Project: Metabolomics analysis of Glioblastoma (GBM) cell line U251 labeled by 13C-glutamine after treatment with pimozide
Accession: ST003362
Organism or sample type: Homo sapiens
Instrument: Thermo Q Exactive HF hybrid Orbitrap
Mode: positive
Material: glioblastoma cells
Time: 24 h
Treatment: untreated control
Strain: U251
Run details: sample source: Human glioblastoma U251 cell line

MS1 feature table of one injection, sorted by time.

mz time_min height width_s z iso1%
84.055 1.42 3.9e5 2 - -
84.055 1.48 3.3e5 2 - -
84.055 1.50 3.3e5 1 - -
161.082 1.52 9.2e5 1 1 8
126.066 1.52 9.0e5 1 1 6
68.049 1.52 8.8e5 1 1 5
107.060 1.52 7.0e5 1 1 7
149.082 1.52 5.2e5 1 1 6
100.063 1.52 3.1e5 1 - -
140.058 1.52 2.1e5 1 - -
124.087 1.52 2.0e5 1 1 7
93.045 1.52 1.9e5 1 - -
135.079 1.52 1.9e5 1 - -
67.029 1.52 1.7e5 1 - -
71.036 1.52 1.7e5 1 - -
95.060 1.52 1.9e5 1 - -
223.988 1.53 1.1e6 1 - -
111.020 1.53 1.1e6 1 - -
172.977 1.53 1.0e6 0 - -
214.987 1.53 9.8e5 1 - -
102.115 1.53 9.6e5 1 - -
77.999 1.53 8.0e5 1 - -
140.951 1.53 6.6e5 1 - -
126.972 1.53 6.1e5 1 - -
89.023 1.53 5.2e5 1 - -
235.988 1.53 4.9e5 0 - -
153.978 1.53 4.9e5 1 - -
116.972 1.53 4.8e5 0 - -
101.508 1.53 4.6e5 0 - -
97.028 1.53 4.2e5 1 - -
92.033 1.53 4.1e5 0 - -
100.014 1.53 3.8e5 0 - -
149.988 1.53 3.8e5 0 - -
158.961 1.53 3.3e5 0 - -
129.934 1.53 3.1e5 1 - -
90.903 1.53 3.1e5 1 - -
112.112 1.53 3.0e5 1 - -
171.959 1.53 2.9e5 1 - -
250.093 1.53 2.9e5 1 - -
176.952 1.53 2.2e5 0 - -
137.059 1.53 2.0e5 1 - -
144.982 1.53 1.7e5 1 - -
268.104 1.53 1.4e5 1 - -
194.048 1.53 1.0e6 1 - -
149.940 1.53 8.6e5 1 - -
154.990 1.53 7.4e5 1 - -
167.104 1.53 6.8e5 1 - -
200.973 1.53 6.7e5 1 - -
119.013 1.53 6.3e5 1 - -
289.965 1.53 5.5e5 1 - -
193.930 1.53 5.2e5 1 - -
348.069 1.53 5.0e5 1 - -
232.984 1.53 4.8e5 1 - -
301.473 1.53 4.7e5 1 2 62
182.002 1.53 4.3e5 1 - -
620.932 1.53 4.0e5 2 - -
306.075 1.53 3.9e5 1 - -
158.154 1.53 3.7e5 1 - -
174.033 1.53 3.0e5 1 - -
176.037 1.53 2.9e5 2 - -
339.008 1.53 2.9e5 1 - -
114.964 1.53 2.8e5 1 - -
227.979 1.53 2.8e5 1 - -
86.006 1.53 2.7e5 1 - -
175.059 1.53 2.6e5 1 - -
170.961 1.53 2.6e5 1 - -
172.018 1.53 2.5e5 4 - -
186.034 1.53 2.5e5 5 - -
158.003 1.53 2.3e5 1 - -
334.996 1.53 2.2e5 1 - -
113.096 1.53 2.0e5 1 - -
79.018 1.53 1.8e5 1 - -
104.992 1.53 1.7e5 3 - -
170.042 1.53 1.7e5 0 - -
130.521 1.53 1.7e5 1 - -
184.058 1.53 1.7e5 2 - -
138.053 1.53 1.4e5 1 - -
133.074 1.53 7.6e5 3 - -
151.070 1.53 7.2e5 3 - -
178.071 1.53 7.0e5 3 - -
144.065 1.53 6.3e5 2 - -
134.027 1.53 6.1e5 4 - -
134.044 1.53 5.1e5 2 - -
223.063 1.53 4.8e5 1 - -
127.111 1.53 4.7e5 2 - -
96.009 1.53 3.9e5 1 - -
194.966 1.53 3.8e5 1 - -
186.019 1.53 3.7e5 1 - -
332.094 1.53 3.6e5 4 - -
107.517 1.53 3.6e5 1 - -
131.081 1.53 2.8e5 4 - -
198.980 1.53 2.7e5 1 - -
192.097 1.53 2.6e5 1 - -
151.089 1.53 2.6e5 4 - -
204.988 1.53 2.6e5 1 - -
144.138 1.53 2.4e5 1 - -
214.051 1.53 2.3e5 1 - -
210.098 1.53 2.2e5 1 - -
145.122 1.53 2.2e5 1 - -
186.248 1.53 1.8e5 1 - -
